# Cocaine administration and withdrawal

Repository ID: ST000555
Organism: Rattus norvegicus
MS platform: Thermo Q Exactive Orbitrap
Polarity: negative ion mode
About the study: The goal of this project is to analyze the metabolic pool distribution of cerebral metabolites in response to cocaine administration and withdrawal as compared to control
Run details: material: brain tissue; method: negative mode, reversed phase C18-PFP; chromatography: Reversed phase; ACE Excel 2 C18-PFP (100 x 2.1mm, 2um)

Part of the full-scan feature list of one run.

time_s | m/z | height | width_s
365 | 752.5 | 5.8e3 | 6
366 | 900.2 | 3.9e4 | 8
366 | 533.5 | 2.0e4 | 3
366 | 173.0 | 2.0e4 | 5
366 | 691.0 | 1.6e4 | 5
366 | 986.8 | 1.5e4 | 5
366 | 955.2 | 1.3e4 | 7
366 | 822.1 | 1.0e4 | 3
366 | 906.3 | 8.6e3 | 8
366 | 225.2 | 6.3e3 | 6
366 | 425.2 | 6.1e3 | 3
366 | 494.6 | 5.9e3 | 5
366 | 310.4 | 5.7e3 | 5
366 | 610.5 | 5.4e3 | 3
366 | 557.9 | 5.4e3 | 4
366 | 527.4 | 5.0e4 | 3
366 | 351.4 | 4.8e4 | 5
366 | 664.9 | 2.5e4 | 10
366 | 353.3 | 1.8e4 | 3
366 | 953.2 | 1.4e4 | 4
366 | 920.3 | 1.2e4 | 7
366 | 675.6 | 1.1e4 | 3
366 | 796.0 | 1.1e4 | 9
366 | 982.4 | 1.1e4 | 4
366 | 800.2 | 1.1e4 | 6
366 | 976.7 | 8.8e3 | 3
366 | 666.9 | 8.8e3 | 4
366 | 855.9 | 8.7e3 | 6
366 | 799.0 | 7.3e3 | 3
366 | 784.7 | 6.5e3 | 13
366 | 880.9 | 6.5e3 | 3
366 | 821.2 | 6.2e3 | 3
366 | 804.0 | 5.9e3 | 5
367 | 832.7 | 3.6e4 | 17
367 | 913.2 | 2.5e4 | 6
367 | 809.9 | 2.5e4 | 2
367 | 917.2 | 2.1e4 | 5
367 | 397.1 | 1.7e4 | 3
367 | 868.8 | 1.7e4 | 4
367 | 938.3 | 1.5e4 | 11
367 | 893.6 | 1.3e4 | 4
367 | 927.4 | 1.0e4 | 3
367 | 949.8 | 8.1e3 | 3
367 | 600.8 | 7.4e3 | 10
367 | 685.4 | 6.4e3 | 6
367 | 787.4 | 5.9e3 | 2
367 | 860.6 | 3.8e4 | 8
367 | 899.2 | 3.4e4 | 13
367 | 878.3 | 2.6e4 | 9
367 | 836.5 | 2.4e4 | 11
367 | 716.6 | 2.1e4 | 9
367 | 929.4 | 1.4e4 | 3
367 | 373.2 | 9.8e3 | 4
367 | 775.9 | 8.3e3 | 4
367 | 845.5 | 8.2e3 | 6
367 | 717.6 | 3.8e4 | 18
367 | 773.7 | 1.4e4 | 16
367 | 796.6 | 1.2e4 | 10
367 | 322.4 | 1.1e4 | 4
367 | 254.6 | 1.1e4 | 3
367 | 963.0 | 9.2e3 | 10
367 | 950.8 | 8.7e3 | 2
367 | 934.4 | 7.8e3 | 9
367 | 362.5 | 5.9e3 | 7
368 | 536.6 | 3.1e4 | 13
368 | 936.6 | 1.9e4 | 3
368 | 935.7 | 1.2e4 | 5
368 | 719.6 | 1.2e4 | 10
368 | 682.6 | 1.1e4 | 4
368 | 973.8 | 9.9e3 | 9
368 | 781.5 | 8.2e3 | 5
368 | 604.6 | 7.8e3 | 2
368 | 249.2 | 7.3e3 | 4
368 | 669.5 | 7.3e3 | 10
368 | 308.4 | 7.2e3 | 2
368 | 839.7 | 7.0e3 | 2
368 | 323.4 | 5.6e3 | 6
368 | 936.2 | 3.8e4 | 5
368 | 884.3 | 2.5e4 | 6
368 | 954.3 | 2.0e4 | 2
368 | 904.3 | 1.9e4 | 11
368 | 837.5 | 1.9e4 | 5
368 | 912.2 | 1.9e4 | 10
368 | 966.0 | 1.5e4 | 2
368 | 907.4 | 1.2e4 | 2
368 | 762.6 | 1.1e4 | 7
368 | 975.2 | 1.1e4 | 2
368 | 963.7 | 1.1e4 | 2
368 | 932.0 | 1.0e4 | 8
368 | 918.3 | 1.0e4 | 12
368 | 989.3 | 9.8e3 | 6
368 | 391.4 | 9.5e3 | 5
368 | 663.7 | 9.0e3 | 5
368 | 640.1 | 8.2e3 | 2
368 | 676.8 | 7.7e3 | 3
368 | 999.3 | 7.4e3 | 2
368 | 522.6 | 5.6e3 | 4
369 | 561.6 | 1.8e4 | 6
369 | 964.5 | 1.2e4 | 5
369 | 805.7 | 1.1e4 | 8
369 | 183.2 | 1.0e4 | 3
369 | 583.5 | 9.0e3 | 6
369 | 686.6 | 8.6e3 | 4
369 | 623.8 | 7.9e3 | 5
369 | 995.1 | 6.5e3 | 12
369 | 770.8 | 6.4e3 | 3
369 | 410.5 | 4.8e4 | 4
369 | 894.5 | 4.2e4 | 2
369 | 379.9 | 2.4e4 | 3
369 | 758.9 | 1.6e4 | 5
369 | 969.1 | 1.2e4 | 5
369 | 870.5 | 9.6e3 | 3
369 | 828.7 | 8.1e3 | 5
369 | 705.7 | 8.0e3 | 8
369 | 987.5 | 7.8e3 | 3
369 | 158.1 | 7.7e3 | 5
369 | 797.6 | 7.4e3 | 5
369 | 151.1 | 7.2e3 | 6
369 | 678.7 | 6.7e3 | 9
369 | 816.8 | 5.6e3 | 5
370 | 287.3 | 3.9e4 | 3
370 | 417.3 | 3.8e4 | 3
370 | 421.4 | 1.9e4 | 3
370 | 659.7 | 1.8e4 | 6
370 | 970.7 | 1.3e4 | 6
370 | 971.7 | 1.3e4 | 10
370 | 698.3 | 9.7e3 | 4
370 | 466.4 | 8.0e3 | 4
370 | 534.6 | 7.5e3 | 3
370 | 798.0 | 7.4e3 | 6
370 | 984.4 | 7.3e3 | 6
370 | 165.0 | 6.8e3 | 13
370 | 937.2 | 2.0e4 | 3
370 | 928.0 | 1.5e4 | 5
370 | 824.6 | 1.2e4 | 3
370 | 802.3 | 1.0e4 | 2
370 | 710.5 | 9.2e3 | 4
370 | 988.7 | 9.1e3 | 6
370 | 720.6 | 9.0e3 | 11
370 | 982.7 | 8.9e3 | 4
370 | 947.7 | 8.1e3 | 5
370 | 668.3 | 7.9e3 | 3
370 | 324.4 | 6.8e3 | 3
370 | 519.5 | 6.1e3 | 6
371 | 883.2 | 1.7e4 | 1
371 | 971.3 | 1.3e4 | 8
371 | 943.0 | 1.1e4 | 3
371 | 465.4 | 9.9e3 | 7
371 | 703.8 | 9.7e3 | 5
371 | 707.6 | 8.6e3 | 6
371 | 939.7 | 8.2e3 | 3
371 | 479.7 | 8.0e3 | 2
371 | 360.4 | 6.6e3 | 9
371 | 975.4 | 6.4e3 | 3
371 | 694.7 | 6.4e3 | 4
371 | 935.8 | 2.4e4 | 4
371 | 878.7 | 2.1e4 | 4
371 | 631.8 | 1.1e4 | 8
371 | 868.4 | 9.1e3 | 5
371 | 521.9 | 8.0e3 | 2
371 | 922.4 | 8.0e3 | 5
371 | 820.6 | 7.6e3 | 5
371 | 713.7 | 6.4e3 | 11
371 | 726.7 | 3.9e4 | 20
371 | 857.5 | 3.8e4 | 16
371 | 730.1 | 3.3e4 | 10
371 | 897.1 | 3.0e4 | 12
371 | 698.6 | 1.9e4 | 3
371 | 932.5 | 1.3e4 | 7
371 | 905.4 | 1.1e4 | 3
371 | 426.4 | 1.0e4 | 2
371 | 941.5 | 9.8e3 | 4
371 | 838.6 | 9.3e3 | 5
371 | 622.7 | 8.6e3 | 7
371 | 553.4 | 8.1e3 | 3
371 | 829.6 | 7.3e3 | 9
371 | 931.5 | 7.1e3 | 2
371 | 676.5 | 6.4e3 | 3
371 | 554.4 | 6.0e3 | 2
371 | 772.8 | 6.0e3 | 5
371 | 595.7 | 5.9e3 | 4
371 | 604.9 | 5.4e3 | 5
372 | 956.7 | 5.1e4 | 9
372 | 369.5 | 1.7e4 | 3
372 | 690.9 | 1.7e4 | 5
372 | 441.3 | 1.6e4 | 3
372 | 425.3 | 1.5e4 | 3
372 | 744.4 | 1.0e4 | 8
372 | 694.4 | 9.6e3 | 3
372 | 854.7 | 8.1e3 | 7
372 | 864.2 | 3.9e4 | 5
372 | 938.6 | 1.4e4 | 2
372 | 836.0 | 1.3e4 | 5
372 | 883.6 | 1.1e4 | 5
372 | 970.5 | 1.1e4 | 4
372 | 985.2 | 9.8e3 | 7
372 | 908.9 | 9.0e3 | 8
372 | 990.0 | 7.6e3 | 8
372 | 814.7 | 7.1e3 | 7
372 | 787.8 | 7.0e3 | 5
372 | 999.8 | 6.9e3 | 5
372 | 483.4 | 6.1e3 | 3
373 | 885.6 | 3.3e4 | 2
373 | 955.9 | 2.6e4 | 5
373 | 665.5 | 2.5e4 | 4
373 | 915.9 | 2.2e4 | 4
373 | 666.8 | 2.0e4 | 4
373 | 688.7 | 1.9e4 | 15
373 | 869.3 | 1.5e4 | 10
373 | 821.6 | 1.2e4 | 3
373 | 990.9 | 1.0e4 | 4
373 | 823.0 | 9.8e3 | 7
373 | 799.0 | 9.6e3 | 4
373 | 353.1 | 9.0e3 | 3
373 | 855.5 | 8.7e3 | 8
373 | 930.2 | 8.7e3 | 2
373 | 699.7 | 8.5e3 | 5
373 | 733.0 | 8.2e3 | 4
373 | 775.5 | 7.3e3 | 4
373 | 934.3 | 6.2e3 | 8
373 | 371.3 | 6.2e3 | 2
373 | 923.2 | 5.4e3 | 4
373 | 708.4 | 5.4e3 | 4
373 | 894.6 | 5.2e4 | 2
373 | 354.4 | 4.0e4 | 2
373 | 901.4 | 4.0e4 | 7
373 | 891.2 | 2.2e4 | 5
373 | 914.5 | 2.0e4 | 4
373 | 328.7 | 1.6e4 | 4
373 | 879.3 | 1.4e4 | 20
373 | 919.4 | 1.3e4 | 14
373 | 822.4 | 1.2e4 | 4
373 | 985.6 | 1.2e4 | 4
373 | 965.7 | 1.1e4 | 4
373 | 397.0 | 9.9e3 | 3
373 | 973.3 | 8.0e3 | 6
373 | 851.0 | 7.8e3 | 5
373 | 819.9 | 7.7e3 | 6
373 | 732.2 | 7.4e3 | 8
373 | 806.5 | 6.8e3 | 2
373 | 743.1 | 6.5e3 | 3
373 | 780.6 | 6.3e3 | 3
373 | 228.5 | 6.3e3 | 5
373 | 712.3 | 5.8e3 | 6
373 | 752.7 | 5.7e3 | 4
373 | 373.0 | 4.7e4 | 3
373 | 329.2 | 4.4e4 | 3
373 | 397.9 | 2.0e4 | 3
373 | 834.7 | 1.7e4 | 5
373 | 481.4 | 1.5e4 | 4
373 | 950.4 | 1.5e4 | 3
373 | 946.1 | 1.4e4 | 9
373 | 910.7 | 1.1e4 | 3
373 | 944.3 | 1.1e4 | 1
373 | 995.9 | 8.3e3 | 4
373 | 773.2 | 7.9e3 | 5
373 | 392.3 | 7.6e3 | 4
373 | 691.6 | 7.5e3 | 6
373 | 341.4 | 5.9e3 | 5
374 | 959.8 | 2.1e4 | 10
374 | 423.2 | 1.8e4 | 3
374 | 937.5 | 1.4e4 | 3
374 | 954.8 | 1.3e4 | 2
374 | 968.3 | 1.3e4 | 6
374 | 853.0 | 1.3e4 | 2
374 | 969.6 | 1.2e4 | 2
374 | 942.2 | 1.1e4 | 8
374 | 998.0 | 8.9e3 | 5
374 | 908.4 | 8.0e3 | 5
374 | 948.3 | 7.1e3 | 2
374 | 814.3 | 6.7e3 | 4
374 | 744.9 | 6.7e3 | 6
374 | 771.2 | 5.9e3 | 3
374 | 525.0 | 5.8e3 | 5
374 | 785.6 | 5.7e3 | 8
374 | 714.2 | 5.5e3 | 5
374 | 979.0 | 5.1e4 | 4
374 | 896.1 | 4.7e4 | 16
374 | 287.3 | 3.7e4 | 3
374 | 422.7 | 3.2e4 | 2
374 | 957.1 | 3.2e4 | 2
374 | 928.4 | 1.5e4 | 3
374 | 969.0 | 1.4e4 | 3
374 | 939.1 | 1.3e4 | 3
374 | 795.5 | 1.2e4 | 4
374 | 972.8 | 1.0e4 | 5
374 | 999.5 | 9.8e3 | 4
374 | 941.2 | 9.6e3 | 3
374 | 818.5 | 8.9e3 | 2
374 | 975.6 | 7.6e3 | 3
374 | 443.3 | 6.9e3 | 4
374 | 606.7 | 6.1e3 | 4
374 | 242.8 | 5.8e3 | 9
375 | 339.4 | 2.8e4 | 3
375 | 334.4 | 1.8e4 | 6
375 | 917.8 | 9.8e3 | 3
375 | 993.2 | 9.7e3 | 3
375 | 972.2 | 8.6e3 | 3
375 | 835.7 | 8.2e3 | 3
375 | 815.2 | 6.1e3 | 3
375 | 167.0 | 1.3e4 | 7
375 | 774.5 | 1.1e4 | 1
375 | 966.5 | 1.1e4 | 3
375 | 984.0 | 8.1e3 | 9
375 | 748.7 | 7.7e3 | 2
375 | 498.6 | 5.5e3 | 10
376 | 356.7 | 3.3e4 | 5
376 | 440.6 | 2.8e4 | 4
376 | 272.8 | 2.4e4 | 5
376 | 184.9 | 1.7e4 | 7
376 | 370.7 | 1.2e4 | 4
376 | 189.0 | 1.1e4 | 4
376 | 991.6 | 1.0e4 | 5
376 | 930.7 | 1.0e4 | 2
376 | 206.8 | 9.2e3 | 4
376 | 418.1 | 6.8e3 | 4
376 | 400.9 | 4.7e4 | 4
376 | 484.6 | 2.7e4 | 4
376 | 334.7 | 2.5e4 | 6
376 | 506.9 | 1.8e4 | 4
376 | 144.9 | 1.7e4 | 9
376 | 348.0 | 1.5e4 | 3
376 | 612.9 | 1.4e4 | 4
376 | 824.7 | 1.1e4 | 4
376 | 392.7 | 9.1e3 | 6
376 | 416.9 | 8.9e3 | 3
376 | 250.3 | 8.4e3 | 2
376 | 590.7 | 7.6e3 | 4
376 | 436.9 | 7.2e3 | 5
377 | 286.8 | 8.4e3 | 5
377 | 390.0 | 6.8e3 | 5
377 | 348.8 | 6.3e3 | 6
377 | 454.3 | 5.8e3 | 4
378 | 250.8 | 2.0e4 | 6
378 | 101.0 | 1.5e4 | 11
378 | 264.7 | 7.7e3 | 7
378 | 522.1 | 5.7e3 | 6
378 | 228.8 | 1.5e4 | 8
380 | 350.7 | 7.2e3 | 3
383 | 95.0 | 1.0e4 | 34
